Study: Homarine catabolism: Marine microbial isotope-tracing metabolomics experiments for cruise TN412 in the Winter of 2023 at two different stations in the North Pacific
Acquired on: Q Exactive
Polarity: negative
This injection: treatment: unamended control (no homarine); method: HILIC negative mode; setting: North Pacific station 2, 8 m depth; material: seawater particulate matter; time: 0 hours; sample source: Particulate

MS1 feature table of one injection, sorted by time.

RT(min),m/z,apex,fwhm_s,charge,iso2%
0.49,225.089,8.6e4,6,-,-
0.54,102.055,1.1e5,50,-,-
0.54,61.027,1.1e5,39,-,-
0.56,214.080,1.7e5,49,-,-
0.57,165.077,9.4e4,9,-,-
0.57,119.043,4.4e4,8,-,-
0.59,123.055,3.2e5,9,-,-
0.59,147.067,2.8e5,20,-,-
0.59,148.051,2.8e5,17,-,-
0.59,135.067,1.8e5,9,-,-
0.59,175.062,1.7e5,18,-,-
0.59,161.083,1.1e5,5,-,-
0.59,92.032,7.4e4,16,-,-
0.59,98.035,6.9e4,11,-,-
0.60,780.758,9.1e4,10,-,-
0.60,201.078,7.3e4,5,-,-
0.62,108.039,1.1e5,5,-,-
0.62,174.078,1.0e5,4,-,-
0.63,61.001,5.0e5,78,-,-
0.63,63.999,1.1e5,11,-,-
0.63,158.046,1.0e5,5,-,-
0.63,114.935,7.4e4,5,-,-
0.63,123.067,7.4e4,5,-,-
0.63,171.960,7.0e4,9,-,-
0.65,160.051,9.3e4,6,-,-
0.65,101.988,7.2e4,24,-,-
0.65,138.019,5.6e4,9,-,-
0.68,154.086,7.8e4,9,-,-
0.68,211.912,5.4e4,7,-,-
0.73,897.705,7.8e4,9,-,-
0.73,121.029,6.0e4,9,-,-
0.76,188.094,1.2e5,13,-,-
0.76,114.935,9.3e4,10,-,-
0.76,129.091,4.8e4,13,-,-
0.77,111.055,4.4e5,7,-,-
0.77,134.035,4.3e5,8,-,-
0.77,122.035,4.3e5,7,-,-
0.77,96.056,3.1e5,4,-,-
0.77,149.046,2.6e5,6,-,-
0.77,172.062,2.4e5,7,-,-
0.77,134.071,2.4e5,7,-,-
0.77,108.019,2.2e5,6,-,-
0.77,174.078,1.3e5,8,-,-
0.77,109.051,9.5e4,15,-,-
0.77,127.050,9.2e4,5,-,-
0.77,203.093,9.1e4,8,-,-
0.77,199.170,5.9e4,7,-,-
0.77,71.013,5.8e4,6,-,-
0.79,97.040,3.4e5,4,-,-
0.79,111.019,1.9e5,7,-,-
0.79,202.073,1.5e5,5,-,-
0.79,152.046,1.4e5,7,-,-
0.79,96.008,1.3e5,21,-,-
0.79,84.019,1.2e5,7,-,-
0.79,137.046,1.1e5,5,-,-
0.79,201.089,9.5e4,14,-,-
0.79,150.030,7.7e4,7,-,-
0.79,188.057,7.6e4,5,-,-
0.79,196.062,7.5e4,6,-,-
0.79,125.071,7.1e4,8,-,-
0.79,94.004,6.1e4,5,-,-
0.79,146.046,5.5e4,5,-,-
0.79,179.057,4.9e4,7,-,-
0.80,93.045,8.9e4,39,-,-
0.80,61.036,7.2e4,22,-,-
0.82,166.062,5.3e4,6,-,-
0.83,135.030,1.3e5,9,-,-
0.83,643.797,7.6e4,17,-,-
0.83,167.960,7.0e4,31,-,-
0.83,315.402,6.6e4,5,-,-
0.88,760.752,6.8e4,8,-,-
0.91,674.795,6.3e4,7,-,-
0.92,61.017,3.2e5,8,-,-
0.94,134.059,8.2e4,17,-,-
0.94,838.058,5.7e4,10,-,-
0.94,633.796,5.4e4,8,-,-
0.95,190.073,1.6e5,4,-,-
0.95,94.040,1.1e5,13,-,-
0.95,767.414,9.9e4,6,-,-
0.97,82.953,4.4e4,11,-,-
0.98,686.778,6.9e4,16,-,-
1.01,155.036,7.0e4,5,-,-
1.03,707.771,1.0e5,8,-,-
1.03,148.112,4.7e4,15,-,-
1.03,176.057,4.5e4,11,-,-
1.04,146.035,1.7e5,21,-,-
1.04,61.998,1.3e5,69,-,-
1.04,92.032,1.3e5,26,-,-
1.04,147.030,1.2e5,22,-,-
1.04,166.062,8.8e4,13,-,-
1.04,187.073,6.4e4,12,-,-
1.04,71.013,4.5e4,11,-,-
1.09,211.912,6.0e4,10,-,-
1.09,212.236,4.7e4,4,-,-
1.09,229.084,4.4e4,7,-,-
1.10,61.036,6.2e4,10,-,-
1.10,614.801,5.8e4,9,-,-
1.12,256.236,1.4e5,19,-,-
1.12,154.087,7.1e4,17,-,-
1.12,255.100,6.1e4,12,-,-
1.12,170.047,6.0e4,17,-,-
1.12,158.035,5.7e4,8,-,-
1.13,210.078,1.2e5,20,-,-
1.13,377.983,8.3e4,39,-,-
1.13,417.976,6.1e4,20,-,-
1.13,191.057,5.3e4,8,-,-
1.15,61.017,3.3e5,8,-,-
1.15,172.070,7.2e4,17,-,-
1.15,78.918,6.7e4,15,-,-
1.16,142.040,9.5e4,42,-,-
1.16,121.059,7.7e4,24,-,-
1.18,767.414,1.1e5,7,-,-
1.19,214.080,1.4e5,12,-,-
1.19,61.005,7.9e4,40,-,-
1.19,129.091,6.1e4,18,-,-
1.21,61.017,5.1e5,5,-,-
1.21,547.828,6.0e4,8,-,-
1.21,149.054,5.2e4,15,-,-
1.24,580.313,6.2e4,15,-,-
1.24,89.023,5.1e4,12,-,-
1.27,147.067,5.1e5,8,-,-
1.27,65.997,4.4e5,4,-,-
1.27,95.024,4.4e5,4,-,-
1.27,159.067,4.4e5,8,-,-
1.27,186.078,4.0e5,7,-,-
1.27,90.009,3.6e5,17,-,-
1.27,96.056,3.6e5,4,-,-
1.27,107.024,3.6e5,7,-,-
1.27,138.066,3.6e5,4,-,-
1.27,97.040,3.4e5,4,-,-
1.27,67.029,3.2e5,4,-,-
1.27,162.067,3.1e5,4,-,-
1.27,144.056,3.1e5,8,-,-
1.27,177.078,3.0e5,4,-,-
1.27,173.083,2.9e5,8,-,-
1.27,108.056,2.8e5,4,-,-
1.27,116.024,2.8e5,8,-,-
1.27,76.987,2.7e5,5,-,-
1.27,89.013,2.6e5,4,-,-
1.27,172.062,2.6e5,4,-,-
1.27,135.067,2.6e5,4,-,-
1.27,93.008,2.5e5,4,-,-
1.27,108.019,2.2e5,4,-,-
1.27,99.019,2.1e5,4,-,-
1.27,69.008,2.1e5,5,-,-
1.27,119.060,2.0e5,14,-,-
1.27,84.044,1.9e5,4,-,-
1.27,162.078,1.8e5,4,-,-
1.27,161.082,1.8e5,7,-,-
1.27,216.089,1.6e5,4,-,-
1.27,160.051,1.6e5,7,-,-
1.27,173.046,1.5e5,5,-,-
1.27,114.019,1.5e5,13,-,-
1.27,158.046,1.4e5,7,-,-
1.27,137.035,1.4e5,8,-,-
1.27,156.056,1.4e5,7,-,-
1.27,107.037,1.4e5,16,-,-
1.27,135.030,1.2e5,14,-,-
1.27,148.062,1.2e5,8,-,-
1.27,95.060,1.1e5,7,-,-
1.27,176.082,9.8e4,29,-,-
1.27,122.071,9.6e4,38,-,-
1.27,155.036,9.6e4,20,-,-
1.27,72.008,9.4e4,61,-,-
1.27,117.045,9.1e4,27,-,-
1.27,76.003,9.0e4,8,-,-
1.27,96.008,9.0e4,15,-,-
1.27,169.051,8.9e4,22,-,-
1.27,134.059,8.6e4,49,-,-
1.27,227.105,8.4e4,16,-,-
1.27,123.019,7.8e4,15,-,-
1.27,125.071,7.1e4,6,-,-
1.27,218.105,6.8e4,12,-,-
1.27,224.094,6.7e4,11,-,-
1.27,73.016,6.7e4,12,-,-
1.27,426.968,6.2e4,9,-,-
1.27,103.029,5.4e4,7,-,-
1.27,184.007,5.2e4,5,-,-
1.27,96.044,5.0e4,5,-,-
1.28,157.051,4.8e5,8,-,-
1.28,149.046,2.5e5,4,-,-
1.28,198.078,2.3e5,8,-,-
1.28,135.055,2.1e5,12,-,-
1.28,125.035,1.6e5,7,-,-
1.28,165.077,1.6e5,9,-,-
1.28,79.029,1.2e5,30,-,-
1.28,152.046,1.1e5,7,-,-
1.28,164.046,1.0e5,11,-,-
1.30,129.045,6.6e4,8,-,-
1.31,265.148,5.6e4,14,-,-
1.33,138.019,6.1e4,20,-,-
1.33,365.061,5.9e4,9,-,-
1.34,351.045,1.7e5,7,-,-
1.34,237.089,6.5e4,24,-,-
1.34,683.439,5.4e4,9,-,-
1.36,199.073,8.3e4,33,-,-
1.36,315.064,5.6e4,9,-,-
1.37,301.048,1.2e5,7,-,-
1.37,251.202,6.1e4,10,-,-
1.37,273.186,6.0e4,6,-,-
1.39,112.051,6.4e4,6,-,-
1.40,146.071,4.2e5,4,-,-
1.40,134.071,4.1e5,4,-,-
1.40,202.073,3.2e5,5,-,-
1.40,121.040,3.2e5,4,-,-
1.40,160.062,2.8e5,6,-,-
1.40,161.046,2.8e5,4,-,-
1.40,200.094,2.8e5,5,-,-
1.40,119.024,2.7e5,4,-,-
1.40,174.078,2.5e5,5,-,-
1.40,133.040,2.4e5,4,-,-
1.40,225.089,2.3e5,5,-,-
1.40,187.062,2.3e5,4,-,-
1.40,123.067,2.2e5,4,-,-
1.40,204.089,2.2e5,5,-,-
1.40,94.040,2.2e5,6,-,-
1.40,184.062,2.0e5,5,-,-
1.40,112.040,2.0e5,5,-,-
1.40,164.082,1.9e5,5,-,-
1.40,151.062,1.9e5,5,-,-
1.40,185.083,1.9e5,5,-,-
1.40,213.089,1.8e5,12,-,-
1.40,148.062,1.8e5,10,-,-
1.40,178.062,1.6e5,5,-,-
1.40,127.050,1.5e5,7,-,-
1.40,113.035,1.5e5,14,-,-
1.40,98.035,1.5e5,5,-,-
1.40,150.030,1.5e5,10,-,-
1.40,188.057,1.4e5,27,-,-
1.40,94.004,1.4e5,7,-,-
1.40,120.019,1.3e5,10,-,-
1.40,84.027,1.3e5,12,-,-
1.40,201.078,1.3e5,5,-,-
1.40,149.082,1.3e5,6,-,-
1.40,230.105,1.3e5,7,-,-
1.40,109.051,1.3e5,7,-,-
1.40,174.067,1.2e5,10,-,-
1.40,201.089,1.2e5,14,-,-
1.40,211.073,1.2e5,15,-,-
1.40,138.030,1.2e5,7,-,-
1.40,203.093,1.2e5,32,-,-
1.40,191.093,1.2e5,22,-,-
1.40,137.046,1.2e5,11,-,-
1.40,140.046,1.1e5,6,-,-
1.40,228.089,1.1e5,28,-,-
1.40,239.105,1.1e5,6,-,-
1.40,243.100,1.1e5,20,-,-
1.40,196.062,1.1e5,35,-,-
1.40,147.030,1.0e5,8,-,-
1.40,85.040,9.9e4,11,-,-
1.40,146.046,9.5e4,18,-,-
1.40,110.024,9.4e4,21,-,-
1.40,176.057,9.1e4,6,-,-
1.40,114.935,8.2e4,35,-,-
1.40,227.105,7.9e4,10,-,-
1.40,115.050,7.8e4,7,-,-
1.40,137.071,7.1e4,12,-,-
1.40,82.048,7.1e4,10,-,-
1.40,123.019,7.1e4,11,-,-
1.40,87.008,6.4e4,6,-,-
1.40,191.057,6.1e4,14,-,-
1.42,247.170,1.3e5,11,-,-
1.42,287.033,7.9e4,6,-,-
1.42,295.406,7.7e4,25,-,-
1.42,135.970,4.5e4,12,-,-
1.43,227.202,2.1e5,14,-,-
1.43,225.186,1.3e5,11,-,-
1.43,508.837,4.7e4,10,-,-
1.43,95.979,4.5e4,13,-,-
1.45,754.083,8.1e4,8,-,-
1.45,235.121,7.5e4,83,-,-
1.45,184.007,6.3e4,21,-,-
1.46,237.036,1.1e5,6,-,-
1.46,387.170,6.2e4,7,-,-
1.46,167.960,6.1e4,10,-,-
1.46,269.212,4.3e4,8,-,-
1.48,293.176,1.9e5,10,-,-
1.48,283.630,4.5e4,11,-,-
1.49,199.170,2.7e5,10,-,-
1.51,401.088,4.9e4,5,-,-
1.52,104.024,1.1e5,9,-,-
1.52,203.013,5.3e4,5,-,-
1.54,213.074,2.1e5,11,-,-
1.54,329.128,8.3e4,6,-,-
1.54,149.082,7.2e4,8,-,-
1.54,211.278,4.6e4,13,-,-
1.55,162.982,2.1e5,5,-,-
1.55,118.991,2.1e5,5,-,-
1.55,214.081,1.8e5,69,-,-
1.55,185.154,8.7e4,8,-,-
1.55,212.132,5.6e4,42,-,-
1.55,114.935,5.3e4,6,-,-
1.58,199.073,7.4e4,38,-,-
1.58,237.089,6.9e4,7,-,-
1.58,178.062,5.8e4,15,-,-
1.58,844.723,4.9e4,5,-,-
1.58,158.054,4.8e4,6,-,-
1.58,560.317,4.7e4,6,-,-
1.58,93.028,4.3e4,11,-,-
1.60,171.138,3.4e5,11,1,-
1.60,312.012,1.2e5,78,-,-
1.60,165.040,7.6e4,6,-,-
1.60,248.080,6.9e4,16,-,-
1.60,95.979,5.7e4,13,-,-
1.62,209.095,3.2e5,7,-,-
1.62,225.113,5.3e4,6,-,-
1.62,71.013,4.8e4,8,-,-
1.63,61.017,1.9e5,14,-,-
1.63,212.017,5.4e4,42,-,-
1.65,288.998,7.5e4,4,-,-
1.65,211.074,5.4e4,15,-,-
1.66,76.987,1.6e5,9,-,-
1.66,173.118,8.0e4,8,-,-
1.66,94.004,6.7e4,6,-,-
1.66,313.145,5.9e4,5,-,-
1.66,257.155,5.4e4,7,-,-
1.66,283.637,5.4e4,28,-,-
1.68,199.043,3.0e5,5,-,-
1.68,213.089,1.1e5,9,-,-
1.68,203.093,9.5e4,7,-,-
1.68,155.036,8.7e4,27,-,-
1.68,272.019,7.4e4,32,-,-
1.68,121.059,6.4e4,18,-,-
1.68,115.050,6.3e4,5,-,-
1.68,172.070,5.4e4,11,-,-
1.68,110.024,5.1e4,13,-,-
1.69,199.134,6.2e4,14,-,-
1.69,239.140,5.2e4,11,-,-
1.69,200.057,4.7e4,11,-,-
1.71,177.091,2.6e5,7,-,-
1.71,199.098,5.7e4,6,-,-
1.71,601.805,5.4e4,14,-,-
1.72,683.440,8.2e4,7,-,-
1.72,89.042,5.4e4,7,-,-
1.72,226.994,4.4e4,12,-,-
1.74,271.086,6.1e4,6,-,-
1.74,791.741,5.5e4,11,-,-
1.77,143.107,3.3e5,7,-,-
1.77,319.140,3.1e5,8,1,-
1.77,179.034,1.2e5,6,-,-
1.77,173.023,6.1e4,6,-,-
1.77,187.073,6.0e4,21,-,-
1.77,159.102,5.3e4,6,-,-
1.78,72.008,5.9e4,54,-,-
1.80,93.045,6.4e4,26,-,-
1.80,80.916,6.0e4,26,-,-
1.80,110.071,4.5e4,10,-,-
1.81,214.968,1.4e5,6,-,-
1.81,135.970,5.4e4,24,-,-
1.81,95.975,4.4e4,15,-,-
1.83,218.105,4.9e4,7,-,-
1.83,117.928,4.4e4,5,-,-
1.84,69.008,1.9e5,12,-,-
1.84,137.046,7.7e4,10,-,-
1.84,123.019,7.0e4,15,-,-
1.84,72.992,5.5e4,10,-,-
1.84,127.050,5.4e4,20,-,-
1.86,61.001,4.2e5,16,-,-
1.86,165.019,8.1e4,4,-,-
1.86,151.039,6.2e4,18,-,-
1.86,802.741,4.9e4,4,-,-
1.88,146.965,5.6e4,6,-,-
1.89,134.071,2.4e5,13,-,-
1.89,76.003,8.5e4,8,-,-
1.89,95.916,8.4e4,7,-,-
1.89,119.035,6.1e4,20,-,-
1.89,211.912,5.5e4,12,-,-
1.89,224.094,4.9e4,11,-,-
1.89,137.054,4.3e4,10,-,-
1.91,171.067,4.3e5,5,-,-
1.91,172.062,2.4e5,8,-,-
1.91,144.056,2.3e5,5,-,-
1.91,115.029,9.6e4,15,-,-
1.91,183.067,9.5e4,8,-,-
1.91,197.082,7.2e4,14,-,-
1.91,143.035,7.2e4,16,-,-
1.91,169.051,7.0e4,21,-,-
1.91,229.084,5.7e4,16,-,-
1.91,230.105,5.7e4,10,-,-
1.91,131.043,5.6e4,16,-,-
1.91,295.406,5.4e4,5,-,-
1.92,124.051,4.4e5,13,-,-
1.92,122.035,4.4e5,14,-,-
1.92,173.083,2.4e5,14,-,-
1.92,201.078,1.0e5,16,-,-
1.92,203.093,9.7e4,16,-,-
1.92,196.062,8.4e4,11,-,-
1.92,176.057,6.2e4,10,-,-
1.92,255.100,5.1e4,9,-,-
1.92,170.047,4.9e4,14,-,-
1.94,683.440,5.3e4,9,-,-
1.95,129.091,1.2e5,9,-,-
1.97,185.027,1.3e5,6,-,-
1.97,135.044,9.0e4,7,-,-
1.97,791.740,6.2e4,14,-,-
1.98,171.102,2.8e5,16,-,-
1.98,242.176,2.7e5,9,-,-
1.98,368.884,5.7e4,6,-,-
1.98,241.084,4.4e4,24,-,-
2.00,94.004,8.1e4,21,-,-
